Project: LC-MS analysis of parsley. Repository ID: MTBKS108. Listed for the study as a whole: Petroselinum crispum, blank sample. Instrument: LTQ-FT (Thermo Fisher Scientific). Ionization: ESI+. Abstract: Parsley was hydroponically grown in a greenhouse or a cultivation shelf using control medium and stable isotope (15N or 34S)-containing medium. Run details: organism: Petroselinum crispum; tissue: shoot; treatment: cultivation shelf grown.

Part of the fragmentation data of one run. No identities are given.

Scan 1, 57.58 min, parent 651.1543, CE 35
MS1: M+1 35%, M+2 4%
271.078 = 100.0
313.088 = 1.3
403.132 = 2.3
433.224 = 5.2
475.149 = 3.5
519.169 = 59.5
565.219 = 6.1
632.324 = 2.0
633.281 = 1.9

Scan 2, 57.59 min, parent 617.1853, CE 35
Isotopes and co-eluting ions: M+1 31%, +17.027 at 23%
255.299 = 4.8
271.045 = 4.9
301.226 = 6.3
305.197 = 14.4
327.150 = 9.7
331.211 = 4.5
407.005 = 5.0
432.363 = 4.3
436.273 = 5.3
450.534 = 9.3
452.286 = 11.7
455.467 = 5.4
513.029 = 6.6
525.867 = 4.3
531.313 = 7.4
540.611 = 6.7
543.403 = 8.9
550.654 = 5.2
554.378 = 4.2
555.417 = 9.2
556.474 = 7.4
557.755 = 10.2
569.461 = 6.2
570.414 = 4.7
572.253 = 18.7
573.409 = 21.5
577.874 = 9.4
580.403 = 7.1
581.441 = 12.2
583.459 = 4.5
588.388 = 5.7
589.355 = 6.7
598.426 = 35.0
599.276 = 100.0
600.495 = 8.2
601.318 = 4.2

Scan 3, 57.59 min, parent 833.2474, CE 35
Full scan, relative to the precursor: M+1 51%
271.073 = 87.6
272.143 = 3.5
272.930 = 1.3
283.013 = 1.1
301.104 = 2.5
313.179 = 4.0
349.061 = 2.8
367.188 = 1.5
433.227 = 5.1
434.182 = 1.6
501.362 = 1.1
519.166 = 100.0
520.181 = 9.4
521.089 = 3.1
543.160 = 2.4
545.486 = 1.3
561.231 = 1.6
567.212 = 3.0
583.312 = 1.8
584.451 = 5.2
585.339 = 11.6
625.905 = 1.1
657.383 = 1.1
770.899 = 1.4
789.456 = 1.4
814.189 = 1.9
815.234 = 4.8

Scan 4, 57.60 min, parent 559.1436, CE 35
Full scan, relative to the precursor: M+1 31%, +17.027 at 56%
245.256 = 11.2
249.162 = 10.9
257.219 = 7.6
293.117 = 29.4
299.249 = 11.8
303.099 = 6.9
379.383 = 10.4
391.226 = 7.5
395.040 = 13.6
397.345 = 6.0
403.281 = 9.5
407.245 = 7.8
411.074 = 11.3
413.379 = 7.3
420.186 = 12.7
421.440 = 6.3
422.464 = 7.2
424.943 = 15.5
459.525 = 13.6
461.489 = 7.9
473.250 = 7.3
492.389 = 6.7
496.474 = 8.3
499.736 = 5.8
512.731 = 10.0
514.000 = 30.1
515.440 = 7.4
523.007 = 6.1
526.690 = 9.0
528.190 = 11.8
535.393 = 6.6
540.325 = 52.1
541.238 = 100.0
541.987 = 10.7
543.308 = 17.2
545.778 = 11.3

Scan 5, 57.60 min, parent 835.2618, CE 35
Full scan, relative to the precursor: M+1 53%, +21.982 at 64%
271.119 = 80.5
272.089 = 10.3
273.115 = 1.7
313.093 = 2.5
433.123 = 8.7
475.194 = 3.8
501.207 = 2.2
519.137 = 100.0
520.215 = 20.7
521.242 = 3.9
569.442 = 2.1
585.311 = 1.5
586.338 = 4.7
587.363 = 7.5
749.216 = 1.1
816.388 = 1.7
817.344 = 3.4

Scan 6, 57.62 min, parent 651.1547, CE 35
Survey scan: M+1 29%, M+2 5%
271.064 = 100.0
403.144 = 1.6
433.129 = 4.7
475.293 = 4.1
501.242 = 1.2
519.146 = 58.4
521.254 = 1.0
565.203 = 5.2
632.439 = 1.9

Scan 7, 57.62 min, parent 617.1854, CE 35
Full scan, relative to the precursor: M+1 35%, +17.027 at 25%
217.175 = 3.2
225.189 = 3.5
255.158 = 4.3
303.350 = 3.1
305.310 = 5.5
308.143 = 2.9
327.290 = 6.1
408.199 = 4.4
418.116 = 2.9
441.653 = 3.4
452.045 = 8.9
464.297 = 5.4
466.154 = 4.2
469.305 = 3.9
470.725 = 3.7
479.362 = 3.0
487.000 = 4.4
511.676 = 4.2
527.298 = 2.9
530.769 = 3.7
537.504 = 3.8
550.890 = 9.0
555.315 = 17.6
557.470 = 7.5
563.444 = 3.1
571.311 = 9.0
572.427 = 7.7
573.384 = 12.3
581.059 = 14.7
585.858 = 5.2
589.490 = 9.0
594.439 = 3.0
598.531 = 44.9
599.474 = 100.0
602.310 = 4.1
608.124 = 5.8

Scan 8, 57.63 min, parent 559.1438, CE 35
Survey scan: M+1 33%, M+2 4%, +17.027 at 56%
201.252 = 5.2
227.106 = 8.3
232.122 = 6.5
239.125 = 5.5
249.135 = 9.1
271.268 = 5.3
292.900 = 15.1
322.202 = 8.6
356.198 = 10.1
363.112 = 14.1
367.075 = 14.1
377.112 = 7.0
379.173 = 17.4
388.041 = 8.4
395.170 = 9.3
396.251 = 5.5
401.411 = 8.0
438.327 = 9.7
455.365 = 11.2
460.239 = 8.6
463.340 = 8.9
475.718 = 14.6
487.108 = 5.2
496.510 = 11.1
500.529 = 6.7
501.240 = 11.8
506.045 = 7.3
508.179 = 4.9
512.780 = 8.4
515.390 = 18.1
523.262 = 34.0
528.878 = 13.1
535.302 = 12.4
540.283 = 79.2
541.372 = 100.0
549.797 = 13.2

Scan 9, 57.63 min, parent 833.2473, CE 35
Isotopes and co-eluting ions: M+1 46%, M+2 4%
271.044 = 100.0
272.120 = 6.1
301.059 = 3.5
302.157 = 2.1
313.241 = 4.9
314.315 = 1.3
349.132 = 2.2
367.098 = 1.6
433.219 = 4.9
445.234 = 1.8
475.277 = 4.2
489.071 = 1.9
501.205 = 1.7
519.076 = 99.2
520.180 = 11.8
567.331 = 3.5
584.322 = 3.6
585.319 = 15.4
745.357 = 1.1
746.710 = 1.0
814.327 = 3.7
815.322 = 6.0

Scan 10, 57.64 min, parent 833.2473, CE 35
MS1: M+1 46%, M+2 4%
271.100 = 83.9
272.064 = 10.3
281.347 = 1.1
313.225 = 2.8
349.258 = 1.0
367.092 = 1.6
433.040 = 7.0
475.298 = 3.4
501.320 = 1.8
519.161 = 100.0
520.215 = 19.1
521.188 = 3.0
585.261 = 2.0
586.250 = 5.0
587.474 = 7.2
749.275 = 2.4
816.453 = 2.4
817.318 = 3.1

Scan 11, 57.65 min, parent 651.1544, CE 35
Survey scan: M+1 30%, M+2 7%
271.068 = 100.0
403.212 = 1.8
433.105 = 4.1
475.232 = 2.9
501.280 = 1.3
519.184 = 60.2
521.242 = 1.1
565.222 = 4.9
632.294 = 1.2
633.332 = 1.3

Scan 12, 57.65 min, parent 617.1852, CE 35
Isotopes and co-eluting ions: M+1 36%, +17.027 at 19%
243.083 = 4.8
275.142 = 4.4
327.194 = 5.0
419.391 = 4.0
427.168 = 4.7
441.360 = 9.9
452.150 = 7.9
453.104 = 4.7
459.373 = 6.7
462.692 = 4.7
464.473 = 6.4
469.101 = 12.3
478.929 = 5.5
479.534 = 4.2
480.659 = 4.9
488.448 = 8.1
491.467 = 4.1
493.531 = 4.0
497.562 = 4.1
519.121 = 8.7
554.208 = 6.1
555.440 = 4.2
562.438 = 4.4
571.588 = 13.6
572.342 = 10.1
573.377 = 38.9
578.524 = 4.6
580.636 = 9.9
581.420 = 7.4
582.388 = 10.3
585.329 = 13.1
587.422 = 7.6
589.397 = 4.1
598.235 = 32.3
599.437 = 100.0
601.621 = 4.6

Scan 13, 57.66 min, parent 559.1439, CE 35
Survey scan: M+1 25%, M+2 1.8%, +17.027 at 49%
210.213 = 7.4
270.960 = 15.5
293.322 = 16.5
295.229 = 7.9
299.308 = 7.3
311.310 = 9.4
368.367 = 12.4
370.766 = 8.3
374.373 = 15.1
377.230 = 11.4
378.269 = 13.4
379.093 = 14.0
386.465 = 9.7
394.080 = 13.2
396.017 = 16.4
397.163 = 14.8
417.868 = 7.4
422.287 = 13.6
439.238 = 18.0
472.500 = 8.0
489.414 = 8.1
493.568 = 7.4
500.468 = 11.9
513.145 = 14.9
515.404 = 23.4
516.411 = 19.3
522.480 = 7.5
523.360 = 18.0
526.576 = 17.7
531.681 = 12.0
534.419 = 8.0
538.768 = 9.8
539.540 = 8.8
540.374 = 62.8
541.334 = 100.0
542.714 = 9.1

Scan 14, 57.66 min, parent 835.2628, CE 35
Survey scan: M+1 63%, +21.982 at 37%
271.067 = 88.3
272.123 = 8.9
273.032 = 1.4
281.132 = 1.5
313.146 = 2.0
367.146 = 1.3
433.111 = 9.0
475.316 = 1.7
501.346 = 2.7
519.183 = 100.0
520.165 = 15.0
521.145 = 3.5
551.271 = 1.4
568.957 = 1.2
569.620 = 1.1
585.533 = 1.5
586.480 = 3.1
587.409 = 7.1
816.725 = 3.1
817.432 = 3.4

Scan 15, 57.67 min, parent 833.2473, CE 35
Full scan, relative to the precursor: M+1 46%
271.069 = 100.0
272.147 = 7.0
301.236 = 7.8
302.155 = 2.4
303.143 = 1.8
313.101 = 2.8
349.077 = 2.3
367.142 = 3.4
379.231 = 1.7
403.265 = 1.4
433.114 = 3.4
453.163 = 1.2
499.247 = 1.0
519.164 = 96.1
520.331 = 7.1
521.205 = 4.0
526.196 = 1.2
527.355 = 2.9
542.991 = 1.1
549.401 = 1.6
561.204 = 3.5
584.270 = 1.8
585.344 = 15.6
685.511 = 1.1
747.237 = 3.7
748.441 = 1.5
770.985 = 1.6
789.217 = 3.5
814.241 = 1.5
815.376 = 4.8

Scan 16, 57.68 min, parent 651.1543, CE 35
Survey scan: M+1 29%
271.174 = 100.0
403.151 = 1.8
433.153 = 5.2
475.209 = 4.2
501.151 = 2.0
519.190 = 57.4
565.082 = 5.5
632.334 = 1.4
633.331 = 1.3

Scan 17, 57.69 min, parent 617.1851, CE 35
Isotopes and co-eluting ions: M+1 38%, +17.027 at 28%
271.123 = 3.0
287.345 = 4.7
305.052 = 5.8
317.245 = 3.3
398.144 = 3.3
419.014 = 4.7
427.482 = 3.1
431.077 = 3.3
453.147 = 5.1
454.223 = 9.8
462.071 = 4.6
467.449 = 6.0
469.448 = 4.1
479.264 = 9.3
482.343 = 3.9
508.832 = 3.8
521.677 = 3.5
534.258 = 2.8
538.474 = 4.0
544.207 = 3.8
545.200 = 3.5
554.419 = 4.1
555.396 = 15.1
557.381 = 5.0
571.726 = 3.2
572.431 = 8.0
573.289 = 14.5
580.357 = 4.3
581.359 = 8.1
585.507 = 3.7
588.611 = 4.1
589.494 = 5.9
594.438 = 16.5
598.272 = 31.7
599.408 = 100.0
608.345 = 11.7

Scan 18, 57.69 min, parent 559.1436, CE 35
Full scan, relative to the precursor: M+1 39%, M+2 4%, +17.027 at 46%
219.134 = 6.7
245.006 = 6.4
267.039 = 16.6
271.159 = 13.6
303.225 = 6.7
311.251 = 8.2
325.304 = 12.2
346.158 = 9.8
355.149 = 7.3
362.331 = 10.4
379.193 = 21.7
412.973 = 11.2
425.352 = 6.6
432.207 = 10.9
435.716 = 15.3
438.035 = 7.6
439.430 = 11.4
458.471 = 11.5
461.243 = 15.6
462.489 = 14.4
467.456 = 10.7
485.551 = 15.0
487.134 = 11.9
498.420 = 6.3
505.358 = 18.9
506.365 = 8.1
512.477 = 19.0
513.266 = 23.5
515.293 = 46.0
519.172 = 6.5
527.601 = 11.0
528.801 = 10.7
532.227 = 6.7
540.259 = 74.5
541.292 = 100.0
542.246 = 16.0

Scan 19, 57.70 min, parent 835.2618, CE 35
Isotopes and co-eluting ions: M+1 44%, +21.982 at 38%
271.065 = 95.8
272.131 = 8.8
273.084 = 1.6
299.138 = 1.4
313.169 = 2.0
433.154 = 7.2
475.133 = 4.0
501.206 = 1.3
519.144 = 100.0
520.152 = 12.7
521.207 = 4.0
525.104 = 1.1
569.303 = 2.0
587.356 = 5.3
749.242 = 2.0
791.471 = 1.6
798.706 = 1.2
816.424 = 2.5
817.267 = 3.9

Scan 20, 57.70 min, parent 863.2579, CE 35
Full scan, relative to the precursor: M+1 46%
258.199 = 3.1
271.115 = 1.7
286.153 = 8.3
301.098 = 79.2
343.341 = 1.0
397.272 = 2.0
463.295 = 8.8
505.254 = 3.6
519.192 = 1.3
520.161 = 1.0
531.192 = 1.4
549.169 = 100.0
597.293 = 1.3
615.309 = 6.6
690.422 = 1.3
777.076 = 1.7
844.506 = 2.5
845.470 = 2.4

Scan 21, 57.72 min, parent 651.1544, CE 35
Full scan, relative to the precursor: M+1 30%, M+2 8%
271.083 = 100.0
403.085 = 1.8
433.116 = 5.6
475.210 = 3.0
501.149 = 1.4
519.232 = 62.1
565.223 = 6.2
632.525 = 1.7
633.412 = 1.2

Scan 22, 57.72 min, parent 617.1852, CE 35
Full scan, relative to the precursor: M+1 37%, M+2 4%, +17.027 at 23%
285.190 = 4.9
317.242 = 9.9
327.281 = 6.2
329.186 = 3.7
359.276 = 4.1
419.265 = 4.1
422.409 = 3.2
434.786 = 3.4
452.230 = 6.6
454.312 = 7.2
455.441 = 3.8
464.188 = 5.6
469.261 = 3.3
478.012 = 4.8
479.288 = 21.4
487.547 = 3.2
490.275 = 4.0
498.283 = 3.6
526.544 = 7.2
527.386 = 3.8
534.144 = 4.1
551.422 = 4.3
555.224 = 10.4
569.671 = 4.2
571.882 = 3.6
572.843 = 7.7
573.494 = 9.6
581.091 = 4.5
585.414 = 7.5
589.338 = 3.9
591.600 = 3.3
594.106 = 4.8
595.327 = 7.1
598.395 = 38.2
599.472 = 100.0
600.776 = 5.2

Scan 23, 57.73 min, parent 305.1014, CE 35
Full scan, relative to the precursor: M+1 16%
202.996 = 100.0

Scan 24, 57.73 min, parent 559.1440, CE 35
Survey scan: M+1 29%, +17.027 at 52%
252.922 = 11.6
271.099 = 26.9
284.042 = 11.6
292.154 = 17.1
333.077 = 12.3
358.045 = 21.2
367.102 = 17.0
379.072 = 20.4
388.448 = 15.8
389.234 = 13.3
395.376 = 11.3
396.236 = 12.7
414.490 = 14.0
435.368 = 14.4
438.332 = 17.3
455.532 = 16.3
469.461 = 10.1
471.948 = 14.1
473.450 = 10.4
483.060 = 10.3
505.385 = 21.7
510.974 = 13.8
512.214 = 11.1
513.368 = 11.0
514.334 = 21.1
515.464 = 16.9
517.203 = 20.9
519.217 = 15.0
519.993 = 10.9
520.975 = 16.1
523.347 = 28.9
540.315 = 80.4
541.266 = 100.0
542.350 = 24.1
548.221 = 24.1
549.607 = 24.2

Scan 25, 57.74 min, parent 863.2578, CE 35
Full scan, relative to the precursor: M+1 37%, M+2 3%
258.123 = 4.9
286.190 = 9.3
301.093 = 71.5
343.218 = 1.9
463.200 = 11.8
505.236 = 2.5
519.135 = 2.0
520.165 = 1.1
531.271 = 1.3
549.182 = 100.0
597.192 = 1.2
614.793 = 1.0
615.403 = 5.5
844.274 = 1.7
845.063 = 2.8

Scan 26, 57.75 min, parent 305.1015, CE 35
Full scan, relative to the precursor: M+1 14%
203.023 = 100.0

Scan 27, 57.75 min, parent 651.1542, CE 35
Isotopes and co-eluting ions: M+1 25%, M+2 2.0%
271.069 = 100.0
313.091 = 1.3
403.116 = 1.8
433.176 = 4.7
475.224 = 3.1
501.130 = 1.3
519.141 = 63.7
565.081 = 5.6
632.297 = 1.4
633.286 = 1.4

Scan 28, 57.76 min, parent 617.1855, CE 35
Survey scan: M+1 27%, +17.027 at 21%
258.068 = 4.9
271.017 = 5.6
301.140 = 3.6
315.094 = 5.3
317.303 = 9.6
327.361 = 5.9
359.130 = 3.6
441.320 = 4.2
448.295 = 3.9
452.237 = 6.5
453.231 = 6.4
454.362 = 15.1
479.123 = 23.5
480.736 = 4.3
483.364 = 3.6
492.203 = 3.7
496.840 = 3.7
537.550 = 3.9
550.668 = 3.8
555.229 = 11.2
557.398 = 4.2
569.473 = 4.4
570.175 = 5.1
571.173 = 4.9
572.356 = 7.1
573.395 = 17.5
575.175 = 3.9
581.293 = 9.9
585.446 = 10.6
589.000 = 5.9
589.679 = 6.3
598.352 = 33.3
599.326 = 100.0
600.408 = 9.2
601.410 = 5.5
608.583 = 4.1

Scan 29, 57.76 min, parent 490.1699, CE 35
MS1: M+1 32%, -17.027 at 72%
147.033 = 10.8
179.151 = 11.8
219.208 = 8.9
257.203 = 13.1
272.245 = 7.6
276.333 = 7.2
279.251 = 18.2
287.347 = 7.8
309.186 = 15.5
312.216 = 11.4
313.332 = 9.5
321.338 = 8.0
334.346 = 9.3
338.907 = 9.0
341.202 = 7.1
343.192 = 8.4
353.185 = 11.9
355.184 = 8.0
374.885 = 8.6
379.799 = 9.4
394.375 = 9.2
429.225 = 10.1
430.436 = 19.6
444.469 = 11.9
445.378 = 52.1
446.438 = 20.1
449.112 = 7.5
453.351 = 18.8
458.365 = 21.9
461.373 = 17.6
462.532 = 23.3
471.348 = 62.4
472.297 = 100.0
473.382 = 36.6
474.124 = 13.4
481.828 = 11.1

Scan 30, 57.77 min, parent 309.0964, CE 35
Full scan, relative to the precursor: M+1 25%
96.107 = 1.1
118.894 = 1.1
146.956 = 100.0
165.165 = 3.1
179.169 = 2.1
203.005 = 1.9
204.080 = 6.8
205.086 = 6.7
206.011 = 10.3
207.062 = 1.6
213.023 = 2.2
221.233 = 1.0
226.906 = 1.1
249.244 = 1.0
251.256 = 1.0
263.116 = 1.8
264.206 = 1.7
265.177 = 1.6
267.177 = 1.6
267.984 = 1.1
273.275 = 3.8
280.214 = 4.5
281.255 = 1.8
289.140 = 1.7
291.261 = 38.8
300.190 = 1.8

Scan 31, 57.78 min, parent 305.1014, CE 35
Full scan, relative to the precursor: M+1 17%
203.014 = 100.0

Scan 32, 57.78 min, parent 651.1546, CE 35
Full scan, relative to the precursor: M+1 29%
271.098 = 100.0
403.109 = 2.2
433.121 = 6.4
475.170 = 3.0
501.195 = 1.6
519.156 = 61.7
565.234 = 4.5
632.291 = 1.0
633.122 = 1.3

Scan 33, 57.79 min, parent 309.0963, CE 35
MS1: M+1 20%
96.060 = 1.4
119.028 = 1.4
145.167 = 1.4
146.934 = 100.0
162.111 = 1.1
165.004 = 2.2
171.131 = 1.1
175.037 = 1.2
179.051 = 1.6
203.164 = 2.8
204.028 = 5.6
204.980 = 6.7
206.019 = 10.5
207.026 = 1.8
213.255 = 1.5
215.245 = 1.0
217.087 = 1.3
246.250 = 1.0
251.014 = 1.7
263.277 = 2.5
264.227 = 1.5
265.278 = 2.7
267.280 = 1.6
268.108 = 1.8
272.965 = 5.7
280.289 = 5.3
281.254 = 1.2
290.306 = 6.2
291.146 = 39.2
300.132 = 1.6

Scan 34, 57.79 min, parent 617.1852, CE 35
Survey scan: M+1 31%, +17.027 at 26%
246.225 = 3.4
253.278 = 3.9
270.834 = 6.7
273.049 = 4.0
316.288 = 3.6
317.169 = 7.0
327.237 = 12.7
329.130 = 3.4
389.193 = 4.0
397.219 = 4.3
419.318 = 4.8
423.892 = 4.2
427.335 = 6.5
443.205 = 4.9
454.266 = 19.9
460.505 = 3.5
463.152 = 5.2
479.168 = 30.3
480.423 = 3.8
515.436 = 6.2
535.057 = 3.5
544.515 = 3.4
555.368 = 7.3
557.552 = 4.7
559.352 = 5.3
571.488 = 11.6
572.433 = 15.3
573.306 = 25.2
581.373 = 11.6
584.540 = 9.1
585.392 = 4.1
586.552 = 4.0
589.440 = 7.2
598.487 = 54.2
599.362 = 100.0
607.820 = 4.1

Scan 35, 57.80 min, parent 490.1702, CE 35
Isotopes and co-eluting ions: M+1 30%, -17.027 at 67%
165.965 = 10.2
204.054 = 10.1
209.854 = 7.6
215.134 = 11.3
267.230 = 15.2
269.264 = 13.1
272.284 = 9.1
298.336 = 13.5
303.671 = 8.7
327.329 = 8.6
349.311 = 7.9
352.947 = 7.8
359.431 = 8.3
364.269 = 10.9
369.353 = 9.4
370.130 = 25.7
395.424 = 19.0
404.142 = 8.7
417.901 = 18.2
427.370 = 12.7
428.309 = 8.6
444.181 = 10.0
445.343 = 8.8
446.097 = 22.1
454.667 = 18.7
455.524 = 19.6
457.213 = 10.6
459.388 = 18.9
460.690 = 11.5
461.454 = 10.5
462.658 = 18.6
463.539 = 8.1
471.347 = 100.0
472.334 = 74.3
473.380 = 18.2
474.391 = 14.6

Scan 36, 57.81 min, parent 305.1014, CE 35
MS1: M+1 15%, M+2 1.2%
203.016 = 100.0

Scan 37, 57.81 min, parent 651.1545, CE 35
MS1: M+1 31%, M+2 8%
271.078 = 100.0
313.223 = 1.2
403.198 = 1.7
433.210 = 5.4
475.254 = 3.0
501.240 = 1.8
519.238 = 56.7
565.185 = 5.7
632.309 = 1.3
633.261 = 1.1

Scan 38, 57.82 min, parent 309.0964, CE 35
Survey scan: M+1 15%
95.985 = 1.4
119.003 = 1.6
146.993 = 100.0
164.957 = 2.6
179.008 = 2.8
203.261 = 4.8
203.995 = 5.1
204.960 = 9.9
206.016 = 12.4
207.064 = 1.6
213.161 = 2.0
218.944 = 1.1
236.081 = 1.2
249.162 = 2.6
251.238 = 1.1
262.244 = 1.2
263.103 = 2.2
264.333 = 2.1
265.212 = 1.1
266.151 = 1.3
267.079 = 1.9
268.115 = 1.4
273.216 = 3.3
281.228 = 2.6
291.205 = 28.9
300.216 = 3.0

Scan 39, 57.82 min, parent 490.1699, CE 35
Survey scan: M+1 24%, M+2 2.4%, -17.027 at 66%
150.069 = 14.8
202.993 = 8.6
225.286 = 23.6
242.073 = 9.9
280.174 = 17.5
309.144 = 20.7
319.378 = 14.7
332.289 = 16.6
338.404 = 27.9
340.773 = 11.2
342.159 = 22.3
347.269 = 12.3
353.224 = 33.2
367.161 = 11.8
388.720 = 10.7
400.230 = 20.6
410.469 = 13.4
414.994 = 27.8
417.144 = 8.3
419.478 = 13.7
426.262 = 25.2
430.297 = 34.7
436.977 = 10.7
443.312 = 15.8
444.675 = 18.4
445.340 = 16.0
446.320 = 24.6
447.322 = 35.1
449.308 = 8.5
455.348 = 18.6
461.303 = 10.8
462.328 = 23.3
463.364 = 20.7
471.232 = 66.7
472.371 = 100.0
473.891 = 45.2

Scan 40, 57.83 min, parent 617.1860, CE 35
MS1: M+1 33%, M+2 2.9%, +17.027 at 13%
309.177 = 3.9
317.025 = 4.3
329.110 = 4.1
383.267 = 5.2
385.023 = 3.5
391.110 = 4.6
427.218 = 9.3
450.690 = 4.2
452.276 = 14.2
453.303 = 5.0
454.430 = 29.4
455.548 = 4.8
459.332 = 4.7
479.270 = 33.0
487.325 = 6.2
493.278 = 3.9
501.531 = 3.5
527.160 = 8.3
535.642 = 4.4
551.368 = 5.1
553.210 = 6.2
555.484 = 8.2
568.447 = 4.2
569.439 = 5.0
570.591 = 4.7
571.346 = 8.9
572.498 = 11.7
573.421 = 10.3
580.224 = 4.8
581.391 = 16.8
584.927 = 5.7
588.265 = 6.2
589.286 = 6.3
595.813 = 4.8
598.310 = 35.4
599.307 = 100.0
